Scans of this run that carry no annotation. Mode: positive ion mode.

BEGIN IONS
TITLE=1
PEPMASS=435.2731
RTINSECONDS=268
170.9767 22
196.8259 17
209.0764 22
211.1247 17
212.1410 19
226.9820 16
236.1036 16
238.0435 17
246.1257 18
249.1450 16
251.1628 23
251.8193 16
254.0890 22
256.7642 17
257.2268 20
264.1357 18
292.2135 19
310.0856 24
335.1008 18
337.2247 20
353.1952 21
407.1738 17
419.2951 16
419.9760 18
433.1628 18
433.2206 17
433.2479 49
435.2720 100
END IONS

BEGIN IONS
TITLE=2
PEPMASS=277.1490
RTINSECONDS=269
124.0270 13
135.0866 20
167.0386 23
177.9110 14
189.1234 24
191.0717 17
222.9609 19
235.0040 17
241.1891 19
250.1544 26
251.1313 15
253.0779 9
257.2404 18
275.1437 31
275.1571 25
275.1692 17
275.1801 26
277.1463 100
END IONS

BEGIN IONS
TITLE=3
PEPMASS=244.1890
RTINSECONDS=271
162.8008 12
163.1394 36
180.1292 42
180.1639 45
184.1476 40
185.0156 28
185.0914 25
205.1351 34
209.0331 19
219.0257 32
226.1132 28
226.1777 100
226.2449 7
227.1229 32
227.1775 39
233.1069 43
END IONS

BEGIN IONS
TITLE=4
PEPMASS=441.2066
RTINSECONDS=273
95.0544 9
123.1176 7
143.1042 7
145.0225 10
151.1108 8
162.1463 6
162.8948 9
164.0756 7
202.0735 7
223.0291 6
229.0858 6
230.7879 9
262.1112 6
265.1360 9
282.1959 7
291.1291 7
298.0603 6
321.1240 8
364.1295 6
383.1993 9
389.1954 6
403.1154 8
403.2787 6
424.1178 7
425.2499 7
439.1981 6
439.2305 10
441.2078 100
END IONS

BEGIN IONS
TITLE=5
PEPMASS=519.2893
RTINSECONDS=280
109.0604 46
125.0951 42
141.0991 51
173.0986 52
179.1205 57
184.1066 42
197.1103 61
209.1506 48
245.0272 45
262.1171 46
269.0060 44
269.0811 51
273.1743 51
288.1882 44
295.1358 48
331.6911 58
332.7650 78
337.0959 46
392.1134 45
395.1382 48
405.1912 51
468.1048 51
478.5838 73
498.4801 47
499.2820 71
503.3221 49
516.6938 47
517.3024 100
END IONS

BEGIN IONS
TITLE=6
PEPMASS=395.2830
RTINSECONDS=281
120.0907 40
131.0842 44
147.0416 73
165.0607 57
175.0327 97
179.1098 41
187.0347 38
187.0620 41
189.1529 38
205.0547 43
217.0502 41
238.9064 40
245.1143 100
262.2202 38
269.0712 51
281.1597 53
301.9654 53
302.1557 60
309.1951 53
344.9834 44
353.7404 47
355.1756 43
379.2966 48
381.2333 45
393.1229 50
393.1813 92
393.2202 41
393.2613 48
END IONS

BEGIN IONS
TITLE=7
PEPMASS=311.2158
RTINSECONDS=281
152.0685 62
165.1502 33
169.0894 46
192.1346 52
212.1258 56
214.1249 34
217.0296 25
225.1619 18
228.1703 42
238.0950 7
264.9604 34
267.1419 46
274.1983 26
275.1483 47
275.1714 42
278.2039 40
279.1808 35
281.1096 41
289.6936 59
291.1584 42
293.2036 11
294.1757 42
295.1357 55
308.7788 32
309.1357 40
309.1982 100
311.2202 49
END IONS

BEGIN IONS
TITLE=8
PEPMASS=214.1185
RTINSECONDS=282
105.0329 28
143.9960 38
164.9869 16
186.0999 39
186.2384 4
191.2449 10
195.1428 35
204.2237 21
205.0921 30
214.1208 100
END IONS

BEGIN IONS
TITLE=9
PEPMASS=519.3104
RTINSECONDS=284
95.0913 53
129.0146 52
177.1260 53
201.1241 53
208.1392 51
230.8273 48
242.2535 56
253.1602 48
254.9939 66
287.0817 48
299.1435 45
309.1960 51
317.1702 47
335.2720 62
375.2231 49
385.0914 67
429.2735 45
462.7044 48
463.3040 49
482.3237 50
495.6813 49
501.2740 47
501.3026 53
503.1760 53
503.3193 47
513.2399 50
514.9593 65
517.3082 100
END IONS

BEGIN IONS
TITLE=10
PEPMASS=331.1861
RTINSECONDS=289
117.0718 22
124.0556 31
127.0776 25
134.0889 24
167.0178 22
172.8659 28
177.0856 100
178.0920 28
181.0679 30
182.0843 29
185.0750 32
187.1167 30
204.1014 24
211.1244 19
222.1470 31
261.1227 26
279.2212 15
300.0977 30
311.2289 16
312.2198 13
314.1888 16
315.1915 21
329.1807 28
331.1884 23
END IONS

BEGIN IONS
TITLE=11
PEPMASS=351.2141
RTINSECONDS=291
110.0982 7
123.0756 14
181.1350 16
190.0990 18
197.0213 15
203.1445 16
207.0781 19
219.1406 20
220.2084 24
237.1016 11
247.0601 17
252.1257 22
265.2268 12
287.2031 14
293.1634 19
304.1699 12
311.1694 22
315.1989 12
317.2127 16
319.1831 13
334.1868 14
344.9880 23
349.2000 25
349.2375 11
349.6951 7
351.2101 100
END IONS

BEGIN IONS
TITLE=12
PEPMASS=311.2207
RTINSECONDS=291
125.1221 57
139.0149 40
143.9794 28
147.1153 49
171.9670 45
189.1315 25
197.1051 49
199.1474 45
227.8013 31
228.8931 46
245.0589 41
247.1821 38
247.2072 55
261.1005 41
271.2769 43
274.2155 38
275.1985 31
277.2130 32
280.1201 52
292.1964 40
293.2086 100
294.2003 31
294.2242 48
295.1501 47
309.1400 39
309.1662 39
309.1967 45
END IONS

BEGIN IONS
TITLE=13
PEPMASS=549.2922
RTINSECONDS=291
138.9539 46
181.0921 49
198.0087 53
251.1375 44
252.0720 52
252.1889 42
261.1198 59
290.2111 77
292.0671 41
327.1151 47
335.1809 49
340.1916 54
342.1436 44
359.1462 57
379.2085 43
382.8916 46
388.2497 42
441.0981 54
457.1980 43
469.7307 50
477.3360 49
491.1716 57
512.2573 41
529.2846 48
529.3350 41
533.9747 62
547.2675 100
547.3783 59
END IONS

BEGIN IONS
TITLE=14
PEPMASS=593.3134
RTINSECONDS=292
105.0350 77
125.0976 68
163.0777 75
173.1226 54
177.0863 57
188.0765 58
199.0941 51
227.1259 62
237.1414 52
279.1583 51
283.1463 54
297.1813 59
311.9423 67
315.1742 67
331.2245 67
351.2132 64
354.1008 58
365.1367 59
367.1170 75
387.1328 64
395.2024 58
405.2442 51
442.2652 54
489.2635 55
565.3380 55
583.2812 61
591.2986 61
591.3483 100
END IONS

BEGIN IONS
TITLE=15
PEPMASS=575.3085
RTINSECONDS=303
94.0810 80
135.0797 87
175.0397 80
264.1197 100
265.1882 67
294.1119 71
303.1817 85
307.0198 78
311.0364 89
333.1947 76
339.1282 95
359.2169 80
363.2115 95
373.2214 69
377.2464 87
417.2195 75
433.1921 67
433.2557 73
452.2455 85
473.1539 69
483.3038 80
526.8657 87
558.6642 76
571.8311 75
572.6404 78
572.6880 91
573.2932 85
573.3514 73
END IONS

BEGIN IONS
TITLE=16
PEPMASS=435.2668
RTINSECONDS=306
97.1028 16
141.0827 16
182.8263 17
186.0401 13
205.9166 13
227.1376 16
265.1422 16
277.1696 14
287.1353 19
291.1563 17
320.1935 14
323.2565 13
333.2048 13
350.8942 14
368.1317 13
369.2056 17
375.1836 15
375.2381 13
379.2119 15
398.2426 14
399.2361 19
403.2189 14
416.2881 13
417.2796 20
433.2331 14
433.2672 17
433.2983 14
435.2716 100
END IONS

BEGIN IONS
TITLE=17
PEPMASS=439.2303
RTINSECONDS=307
137.0903 28
157.0947 27
161.0962 30
198.0872 33
200.9604 32
215.1781 29
227.1319 35
231.1177 33
231.1752 29
235.0832 24
241.1643 23
263.1338 45
298.1118 23
300.1219 43
302.9562 23
358.1686 24
378.1357 40
380.2324 29
384.4355 31
389.1915 27
391.1494 24
392.2365 24
401.2793 28
404.2511 24
419.2787 26
437.0860 42
437.2941 27
439.2307 100
END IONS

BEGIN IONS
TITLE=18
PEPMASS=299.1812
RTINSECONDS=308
107.0847 33
145.0945 33
181.1564 25
184.0773 27
187.0869 31
213.0447 41
240.2348 36
242.0088 30
257.2441 46
257.2682 16
258.2524 39
276.1304 29
280.1468 42
285.0955 18
299.1815 100
END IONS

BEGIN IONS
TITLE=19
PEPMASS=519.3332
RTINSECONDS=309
111.0736 50
132.1326 44
137.0553 41
174.1457 46
209.1166 41
233.0795 43
291.1699 42
295.2151 50
297.1676 41
333.1689 51
337.1880 45
346.2090 50
354.0821 41
373.2479 39
375.2693 51
389.1640 39
461.2157 48
465.6675 39
469.1486 49
471.1467 48
481.3669 51
485.3225 43
487.2757 43
501.3139 39
516.3030 41
517.2109 44
517.3023 100
517.5822 51
END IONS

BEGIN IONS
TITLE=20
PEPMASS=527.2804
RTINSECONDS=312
100.9431 34
199.0971 21
199.9911 25
232.0780 31
286.2899 22
288.0674 20
297.1815 31
308.8358 22
319.1763 20
341.2315 19
349.8964 24
351.2492 26
361.2907 19
368.1553 33
381.1258 19
408.2953 18
416.7073 28
437.3402 17
467.3315 25
469.2481 20
469.9382 24
471.2982 20
491.3220 20
513.2222 22
524.2830 21
525.2769 22
525.3225 21
527.2778 100
END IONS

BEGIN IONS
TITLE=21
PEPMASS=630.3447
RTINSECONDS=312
153.0549 21
197.1109 16
221.1340 17
225.1208 18
240.9883 20
257.0769 17
293.1773 22
309.1542 19
335.2417 19
348.1859 16
348.2231 16
375.2002 17
377.2308 18
419.2447 19
467.0002 23
497.9840 16
563.9527 20
564.3498 18
596.2498 20
610.3140 16
611.3372 16
619.3799 20
619.8456 22
627.3155 37
627.8386 24
628.2597 24
628.3699 43
630.3527 100
END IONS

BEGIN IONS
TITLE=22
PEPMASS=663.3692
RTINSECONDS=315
87.9319 39
133.0861 40
149.1259 45
175.1028 36
178.1049 47
199.1082 39
220.0402 44
223.1571 40
244.1190 48
293.0716 36
349.1854 40
393.2188 40
398.2233 55
457.1726 40
477.0667 36
491.3792 48
514.1422 55
547.8197 39
568.9263 42
599.2861 48
614.1496 41
643.4345 36
645.3473 45
659.8564 40
661.2694 40
661.3846 54
661.3910 45
663.3737 100
END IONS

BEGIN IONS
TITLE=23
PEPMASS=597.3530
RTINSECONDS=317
197.0794 31
218.9460 37
220.1020 27
229.1339 29
231.1206 29
234.0863 27
287.1220 31
293.1429 29
307.6962 32
319.1723 29
322.2376 33
353.2023 35
375.2152 29
409.1759 91
410.1826 30
423.1963 39
483.2593 29
499.3434 39
530.9479 28
552.2770 34
576.7763 28
577.3569 47
577.7087 32
580.3221 33
592.3480 31
595.2773 31
595.3718 82
597.3549 100
END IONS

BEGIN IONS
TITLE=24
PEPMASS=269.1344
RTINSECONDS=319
78.8988 15
100.9189 7
105.0696 9
113.0984 11
129.0913 11
158.9635 8
163.1589 10
189.1642 11
191.1265 9
192.0880 14
193.9683 12
209.1192 9
209.1537 9
213.0838 11
217.1912 9
219.1462 9
227.0566 12
229.1036 8
229.2057 10
234.1592 15
236.8991 8
243.1369 8
249.8992 11
251.1624 8
251.1971 12
262.1529 10
267.1609 28
269.1350 100
END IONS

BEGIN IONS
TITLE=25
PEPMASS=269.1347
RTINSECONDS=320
111.0442 17
139.1510 18
174.0640 25
177.0492 18
184.1422 15
191.1845 14
195.0984 22
208.1360 22
211.1246 15
211.1449 12
215.1169 22
245.0620 13
251.1754 20
252.9164 21
267.0841 26
267.1545 24
269.1381 100
END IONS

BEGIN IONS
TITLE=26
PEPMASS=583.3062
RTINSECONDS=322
108.0799 8
171.1404 16
213.1163 8
215.1463 7
227.1382 11
249.1703 8
256.9047 8
261.1169 10
267.1137 8
275.1559 8
355.6910 9
379.8448 7
386.9492 7
406.7927 8
413.0346 8
489.8409 10
503.2166 10
509.2756 8
533.3270 10
551.3569 10
569.2897 9
570.9604 9
580.3102 7
580.8809 9
581.2791 8
581.3205 14
581.3578 12
583.3126 100
END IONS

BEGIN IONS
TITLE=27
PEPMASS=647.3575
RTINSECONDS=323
119.0812 14
135.0103 16
135.0358 14
204.0023 12
207.1012 14
270.1376 12
275.1460 10
305.1881 14
319.1195 10
324.1273 10
335.2140 10
343.1830 10
351.2249 11
370.6956 16
378.3063 11
379.2515 11
409.2329 12
459.2307 10
459.2648 10
461.5240 15
503.2407 13
557.4115 10
583.3588 13
619.3503 12
629.3619 14
644.3389 10
645.3535 27
647.3653 100
END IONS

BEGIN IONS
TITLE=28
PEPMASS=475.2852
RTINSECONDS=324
159.1144 38
167.1468 38
175.1477 27
199.1505 32
205.0355 30
209.0708 40
223.1334 29
233.1466 36
237.1294 46
238.0989 35
256.8951 30
310.0017 29
324.1631 36
327.1623 30
346.1686 30
349.1560 21
363.0824 36
372.2261 38
379.9767 28
413.1964 25
449.2706 22
458.2971 39
472.7513 33
473.2002 38
473.2084 27
473.2346 29
473.2675 29
475.2865 100
END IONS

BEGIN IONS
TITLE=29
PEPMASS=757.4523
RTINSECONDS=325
171.1394 100
225.1150 43
263.1438 32
285.0656 32
319.0093 29
349.2045 50
369.1912 44
398.1244 39
414.1640 34
418.2366 33
419.2303 29
439.2405 40
536.7708 35
541.2993 28
550.2219 33
556.3314 29
611.2981 29
653.5007 29
666.2928 34
676.3591 36
696.0141 41
697.5482 31
715.3170 29
722.4144 42
737.4005 46
743.3414 29
755.3105 43
757.4486 33
END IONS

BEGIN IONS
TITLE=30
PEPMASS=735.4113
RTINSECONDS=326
75.0575 26
145.1426 16
290.1997 24
345.2029 21
347.2249 21
357.0549 17
386.2331 20
393.9773 16
401.1921 16
403.1119 20
421.1846 17
437.1972 17
442.1987 20
455.2642 20
503.9626 21
504.2754 17
525.2726 17
549.3072 16
623.2761 26
634.9110 23
639.4125 21
712.2328 21
719.2990 22
731.3218 24
732.3395 21
732.4310 22
733.3892 17
735.4031 100
END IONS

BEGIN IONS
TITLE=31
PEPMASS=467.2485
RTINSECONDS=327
154.9963 7
161.0912 8
171.1374 13
173.0912 7
177.1181 6
194.9234 8
213.1161 6
215.0615 9
241.1675 7
243.1435 7
277.2131 9
314.1399 6
323.1532 8
338.1903 7
354.2808 7
391.2125 7
431.3091 8
449.2915 9
456.2824 7
456.7770 8
457.1769 7
457.2685 8
460.6818 7
464.2257 7
464.7786 14
464.8144 9
465.2767 13
467.2550 100
END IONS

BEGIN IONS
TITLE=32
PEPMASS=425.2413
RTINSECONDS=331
123.0557 17
171.1385 23
213.1915 16
221.1131 17
227.1768 16
243.1216 19
245.0682 17
261.1133 21
266.1611 17
281.1370 22
299.0300 20
309.1014 15
315.1423 16
323.1602 20
339.2414 19
341.1503 23
370.1818 20
378.0930 17
392.2128 21
393.2462 22
407.3101 18
422.7662 21
422.9095 20
422.9545 19
423.1974 49
423.2351 79
423.7367 20
425.2476 100
END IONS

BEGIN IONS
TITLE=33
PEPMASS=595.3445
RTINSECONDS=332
125.0943 52
161.1290 49
165.0943 54
184.0368 54
193.1212 58
197.0883 66
204.1271 46
283.1294 61
316.1996 71
384.1660 62
397.2148 80
405.2801 54
412.1971 59
415.2333 48
417.2473 75
452.6894 58
460.2457 51
465.3495 49
478.3713 58
481.2793 50
564.8126 50
575.2955 48
591.8928 59
592.3258 49
593.2213 48
593.3243 77
593.3685 50
595.3444 100
END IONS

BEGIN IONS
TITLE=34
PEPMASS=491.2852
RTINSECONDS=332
177.0888 67
196.1171 53
214.1370 47
229.0586 59
231.9807 72
239.0362 60
254.2697 58
273.1223 54
277.1433 68
296.2418 49
311.1904 56
397.2501 58
409.2525 69
417.2473 56
426.2230 60
447.2641 59
450.3422 67
453.2697 51
455.1913 81
459.3281 50
465.1778 54
471.7861 51
478.1929 58
478.9854 55
483.5525 54
489.2434 95
489.3558 50
491.2889 100
END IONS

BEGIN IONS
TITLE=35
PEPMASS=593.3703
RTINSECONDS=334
91.0535 22
152.0812 22
189.1069 42
211.0965 24
235.1411 25
236.1739 31
291.1664 27
318.1918 24
319.1973 23
339.1681 22
343.2674 22
351.2177 32
365.1480 23
368.6554 22
378.1820 24
387.2323 49
397.2268 24
403.2592 22
409.2206 100
474.2839 28
475.2640 22
507.3364 29
539.1335 27
540.1692 30
575.3496 29
591.3101 28
591.3429 31
591.3650 38
END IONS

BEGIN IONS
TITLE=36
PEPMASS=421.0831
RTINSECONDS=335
162.0575 50
187.1059 34
205.8339 38
206.0281 40
207.1037 33
233.0186 34
238.0494 33
243.0346 35
246.1660 31
274.2087 32
282.0687 47
285.7106 51
306.2037 43
313.6705 38
337.1220 41
366.1983 36
369.2440 36
372.7210 49
373.1630 34
387.2579 33
401.2551 39
405.1798 46
407.3099 44
415.2332 37
418.9321 33
419.2360 45
419.2729 86
421.0834 100
END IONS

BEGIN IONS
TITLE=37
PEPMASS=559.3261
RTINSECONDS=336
173.1120 48
199.1670 54
201.0901 53
203.1132 43
228.1257 51
243.1805 40
245.1398 40
268.0998 39
284.2558 38
285.1558 41
291.1901 39
295.1808 43
296.1048 39
311.2149 49
331.2243 39
345.2503 42
347.2206 38
349.2001 44
385.2200 55
460.2713 48
541.3378 40
542.3314 39
544.2938 47
553.7936 55
556.8167 100
557.3044 74
557.3589 71
559.3215 97
END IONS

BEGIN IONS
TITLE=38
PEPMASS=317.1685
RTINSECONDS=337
121.1007 64
131.9679 32
134.9916 72
149.0576 75
150.8955 87
183.1387 72
189.1287 62
195.1011 70
200.0443 68
206.1882 74
243.2022 75
253.0967 94
254.1046 72
255.9863 57
259.1518 100
263.2499 98
267.2466 72
272.1199 91
279.2268 83
280.2366 74
283.2835 53
290.8879 75
298.1495 25
300.2895 62
300.3358 70
315.1917 96
END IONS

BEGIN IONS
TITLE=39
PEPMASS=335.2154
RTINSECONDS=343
182.1196 21
190.0581 21
201.0791 21
212.1035 19
213.0756 22
218.9818 22
222.1831 17
230.1809 2
243.0692 15
245.1277 7
271.0609 2
293.1672 17
296.8387 11
301.1757 13
313.1989 14
317.2521 20
319.2084 16
330.2584 7
333.2019 40
335.2165 100
END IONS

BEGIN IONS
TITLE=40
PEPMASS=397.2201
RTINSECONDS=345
123.0518 73
137.9705 70
155.0114 72
173.1936 8
184.0426 60
207.0928 75
213.1716 63
229.0742 55
243.2090 60
297.2093 48
303.0364 22
317.2203 53
321.0925 58
323.1143 77
335.8231 53
343.2680 93
351.1674 53
357.1491 92
372.9333 62
375.2044 60
380.2602 85
381.2233 67
391.2091 68
392.0914 40
393.7444 37
395.1675 55
395.2315 100
END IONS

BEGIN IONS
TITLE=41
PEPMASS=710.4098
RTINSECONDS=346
151.1084 9
249.1607 8
274.1892 9
334.0596 8
349.2562 8
386.2367 10
444.1928 8
448.2668 9
459.3029 9
466.2992 9
520.2119 9
533.2393 9
537.1807 10
584.7581 8
621.3179 10
666.3847 8
669.3268 9
670.3416 9
675.4529 11
677.7360 10
678.8401 11
695.4286 10
707.3648 11
708.3944 10
708.4418 14
708.7626 9
708.8792 8
710.4093 100
END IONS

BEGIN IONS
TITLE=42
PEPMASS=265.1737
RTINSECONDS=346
151.0693 22
151.1109 55
187.1496 53
226.8921 36
246.1382 67
248.2160 35
249.1136 37
249.1827 43
263.1186 100
263.1573 33
END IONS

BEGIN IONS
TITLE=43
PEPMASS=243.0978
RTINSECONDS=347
112.0026 63
115.0414 60
115.0990 11
120.8796 48
125.0686 38
130.9638 51
140.8276 58
144.9817 18
161.9739 37
180.1238 92
184.1772 42
197.1665 23
198.1011 75
210.1914 69
223.1747 57
224.1838 25
225.1892 52
227.2038 55
241.1487 55
243.1011 100
END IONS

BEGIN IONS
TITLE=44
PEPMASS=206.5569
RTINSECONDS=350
99.0443 68
105.0318 82
106.0368 74
116.9667 52
125.1020 36
125.9851 61
159.0790 89
160.9868 68
161.9866 48
166.1240 48
176.1921 29
178.1180 100
186.0483 55
186.9599 64
204.0531 65
END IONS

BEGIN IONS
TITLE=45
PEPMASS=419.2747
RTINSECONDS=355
124.0868 42
187.1497 23
189.1070 30
195.0096 28
212.9186 29
239.1811 25
280.2635 25
311.1240 28
323.1890 38
330.1646 31
335.1701 33
338.0988 19
364.6730 29
373.1365 25
381.1801 37
382.2884 19
390.1503 35
392.7217 24
394.1903 38
396.3548 40
397.1279 25
401.2715 17
402.1731 21
410.7077 28
415.1768 18
417.2450 40
417.3405 20
419.2767 100
END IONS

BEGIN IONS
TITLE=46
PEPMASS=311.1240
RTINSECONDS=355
105.0350 25
109.0649 20
142.9373 30
147.0743 29
194.1295 33
194.1849 3
209.1109 24
226.0744 9
239.1749 16
247.2073 22
252.1669 25
253.1919 26
269.0655 30
269.2190 32
275.1953 22
280.3401 11
286.9334 16
291.1891 42
293.2101 57
296.0536 23
296.3071 34
309.1401 27
309.1716 16
309.2031 28
311.1246 100
END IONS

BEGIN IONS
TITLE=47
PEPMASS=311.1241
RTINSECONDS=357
127.1113 34
128.9829 29
133.9669 31
142.9317 70
149.0577 21
159.8607 3
183.1172 22
193.1212 8
197.0241 25
207.0609 38
229.1279 25
230.1564 25
245.1960 27
249.2077 37
255.1560 12
259.1647 28
266.2195 19
275.2249 41
277.2461 17
286.8928 18
287.1154 19
291.1664 23
293.2111 28
296.2350 17
309.1819 26
309.2099 28
311.1236 100
END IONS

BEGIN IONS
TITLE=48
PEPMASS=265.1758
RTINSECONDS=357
133.1044 43
139.0547 47
152.0689 55
201.1692 45
205.1949 49
219.2554 7
225.0221 54
249.1511 49
263.1273 77
265.1768 100
END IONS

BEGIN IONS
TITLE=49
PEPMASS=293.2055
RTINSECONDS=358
113.9638 50
143.1114 51
149.0577 71
149.1136 51
158.9787 64
205.2006 25
205.7684 26
207.2556 33
249.2203 58
290.9355 47
291.1596 32
291.1925 100
END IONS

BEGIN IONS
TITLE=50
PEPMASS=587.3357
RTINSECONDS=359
111.0734 13
188.0707 14
191.0686 17
209.1162 13
227.1248 29
228.1255 13
230.8813 17
245.0741 16
281.2501 16
286.2825 20
287.1082 14
289.1995 14
291.2033 16
311.1351 15
321.2519 19
337.1028 14
382.2097 14
399.2353 24
401.2707 15
415.2158 16
515.3333 17
519.3623 14
521.2373 13
527.9247 15
549.2636 14
551.3295 13
569.3396 14
587.3402 100
END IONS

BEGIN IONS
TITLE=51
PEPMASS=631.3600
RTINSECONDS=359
120.9604 11
123.0423 9
127.0708 10
133.1042 9
156.8821 8
224.9053 9
241.0681 9
244.2211 9
253.1344 12
291.1388 9
293.2209 9
305.1768 10
335.1439 9
337.1035 19
338.1017 9
362.1983 11
381.2570 9
407.2854 9
415.2201 9
429.2727 9
458.6709 9
469.2900 17
472.3477 11
567.2789 9
595.3425 9
629.0900 9
629.3563 10
631.3612 100
END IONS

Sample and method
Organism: Homo sapiens
Instrument: maXis
Clinical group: healthy
Material: skin swab
Extract: ethanol-water (1:1)
Method: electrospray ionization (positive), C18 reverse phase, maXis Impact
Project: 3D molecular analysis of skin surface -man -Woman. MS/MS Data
